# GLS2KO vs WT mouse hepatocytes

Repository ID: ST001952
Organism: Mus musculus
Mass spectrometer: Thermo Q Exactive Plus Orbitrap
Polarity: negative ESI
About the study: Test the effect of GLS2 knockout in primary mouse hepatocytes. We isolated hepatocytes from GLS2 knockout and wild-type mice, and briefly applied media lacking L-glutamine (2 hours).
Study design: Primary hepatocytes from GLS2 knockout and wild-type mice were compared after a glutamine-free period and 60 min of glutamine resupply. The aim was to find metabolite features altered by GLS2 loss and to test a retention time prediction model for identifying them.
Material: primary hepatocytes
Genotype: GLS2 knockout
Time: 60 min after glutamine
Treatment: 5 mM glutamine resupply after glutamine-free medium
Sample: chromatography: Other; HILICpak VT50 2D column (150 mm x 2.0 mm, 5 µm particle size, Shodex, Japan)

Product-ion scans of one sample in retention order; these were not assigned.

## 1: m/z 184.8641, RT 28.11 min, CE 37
+++, 20-100% | 126.905 / 184.864
++, 5-20% | 140.173 / 181.083

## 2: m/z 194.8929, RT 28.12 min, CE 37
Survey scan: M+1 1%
+++, 20-100% | 126.905
+, 0-5% | 72.396 / 194.893

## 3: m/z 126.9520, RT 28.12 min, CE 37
+++, 20-100% | 126.905
+, 0-5% | 127.049

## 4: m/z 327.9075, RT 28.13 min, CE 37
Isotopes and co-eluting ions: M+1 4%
+++, 20-100% | 126.906
+, 0-5% | 216.028

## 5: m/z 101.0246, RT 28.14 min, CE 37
+++, 20-100% | 84.951

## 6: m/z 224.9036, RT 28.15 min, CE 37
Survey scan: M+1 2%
+++, 20-100% | 126.905
+, 0-5% | 72.066 / 72.069 / 100.946 / 129.923 / 224.904

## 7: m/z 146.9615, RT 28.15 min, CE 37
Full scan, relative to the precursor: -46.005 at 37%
+++, 20-100% | 59.567 / 95.457 / 118.967 / 131.644

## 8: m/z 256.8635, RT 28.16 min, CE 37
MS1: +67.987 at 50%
+++, 20-100% | 126.905
+, 0-5% | 63.020 / 154.904 / 256.864

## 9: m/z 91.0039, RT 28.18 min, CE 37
+++, 20-100% | 71.098
++, 5-20% | 50.851 / 62.206 / 62.936

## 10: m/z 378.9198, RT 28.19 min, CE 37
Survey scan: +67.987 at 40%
+++, 20-100% | 174.957
++, 5-20% | 68.899 / 108.895 / 126.905 / 146.961 / 211.214 / 224.827 / 353.971 / 366.112

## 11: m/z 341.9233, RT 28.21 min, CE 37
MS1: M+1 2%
+++, 20-100% | 126.905
++, 5-20% | 71.225
+, 0-5% | 60.756 / 65.318 / 91.651 / 104.242 / 114.322 / 147.315 / 155.178

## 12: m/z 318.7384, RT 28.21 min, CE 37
+++, 20-100% | 126.905 / 318.738
+, 0-5% | 93.746 / 103.971 / 109.456 / 127.383 / 144.589

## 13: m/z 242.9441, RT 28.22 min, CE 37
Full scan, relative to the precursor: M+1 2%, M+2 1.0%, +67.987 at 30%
+++, 20-100% | 146.961 / 174.956
++, 5-20% | 118.967
+, 0-5% | 235.137

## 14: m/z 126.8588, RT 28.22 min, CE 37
+++, 20-100% | 126.905
+, 0-5% | 127.050

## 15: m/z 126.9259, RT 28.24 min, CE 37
+++, 20-100% | 126.905
+, 0-5% | 127.049

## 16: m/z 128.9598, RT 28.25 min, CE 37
+++, 20-100% | 70.762 / 70.766
++, 5-20% | 66.687 / 81.882 / 89.934 / 92.968

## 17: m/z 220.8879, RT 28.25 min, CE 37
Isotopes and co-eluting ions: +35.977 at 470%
+++, 20-100% | 98.949
++, 5-20% | 59.120 / 59.443 / 122.567 / 133.171 / 146.300

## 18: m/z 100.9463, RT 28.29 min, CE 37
+++, 20-100% | 100.946
+, 0-5% | 84.951

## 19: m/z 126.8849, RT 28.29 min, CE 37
+++, 20-100% | 126.905

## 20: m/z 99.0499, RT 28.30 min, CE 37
+++, 20-100% | 82.954

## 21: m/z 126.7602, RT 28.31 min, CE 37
+++, 20-100% | 70.918

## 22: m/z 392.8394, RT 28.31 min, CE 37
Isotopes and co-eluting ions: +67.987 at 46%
+++, 20-100% | 126.906 / 256.864
++, 5-20% | 75.965 / 119.965 / 144.083 / 174.957 / 306.165

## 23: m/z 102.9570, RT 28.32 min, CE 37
+++, 20-100% | 59.014
++, 5-20% | 83.065

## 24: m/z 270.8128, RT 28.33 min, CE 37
+++, 20-100% | 126.905
+, 0-5% | 251.899 / 256.052 / 270.812

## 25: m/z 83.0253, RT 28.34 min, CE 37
+++, 20-100% | 83.025
++, 5-20% | 67.521 / 70.718

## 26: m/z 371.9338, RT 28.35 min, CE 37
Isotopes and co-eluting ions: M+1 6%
+++, 20-100% | 126.905

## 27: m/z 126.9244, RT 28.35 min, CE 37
+++, 20-100% | 126.905

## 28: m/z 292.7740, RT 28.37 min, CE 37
+++, 20-100% | 126.905 / 292.774
+, 0-5% | 60.055 / 145.166

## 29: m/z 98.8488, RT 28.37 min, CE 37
+++, 20-100% | 82.954

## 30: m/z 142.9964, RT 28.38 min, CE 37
+++, 20-100% | 71.265 / 75.009
++, 5-20% | 68.475 / 68.763 / 124.707

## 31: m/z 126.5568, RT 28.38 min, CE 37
+++, 20-100% | 126.905
+, 0-5% | 127.050

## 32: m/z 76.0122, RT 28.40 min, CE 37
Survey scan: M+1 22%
+++, 20-100% | 71.194 / 76.012
++, 5-20% | 52.058

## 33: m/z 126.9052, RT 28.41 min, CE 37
+++, 20-100% | 126.905

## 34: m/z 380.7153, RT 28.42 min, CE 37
+++, 20-100% | 126.905
++, 5-20% | 380.715
+, 0-5% | 71.056

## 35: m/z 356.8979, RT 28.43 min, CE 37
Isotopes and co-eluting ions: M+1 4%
+++, 20-100% | 126.905
++, 5-20% | 58.903 / 71.668 / 85.125 / 192.807
+, 0-5% | 97.411

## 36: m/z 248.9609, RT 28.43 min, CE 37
+++, 20-100% | 98.949
++, 5-20% | 126.905
+, 0-5% | 112.986

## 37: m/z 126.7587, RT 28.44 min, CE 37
+++, 20-100% | 126.905
+, 0-5% | 127.049

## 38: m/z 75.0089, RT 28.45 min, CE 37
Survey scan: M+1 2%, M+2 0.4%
+++, 20-100% | 75.009
++, 5-20% | 72.993

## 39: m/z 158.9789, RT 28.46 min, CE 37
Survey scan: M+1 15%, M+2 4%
+++, 20-100% | 102.989 / 130.984
++, 5-20% | 90.072 / 131.139 / 132.146 / 158.979

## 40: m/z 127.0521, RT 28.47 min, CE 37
+++, 20-100% | 126.905
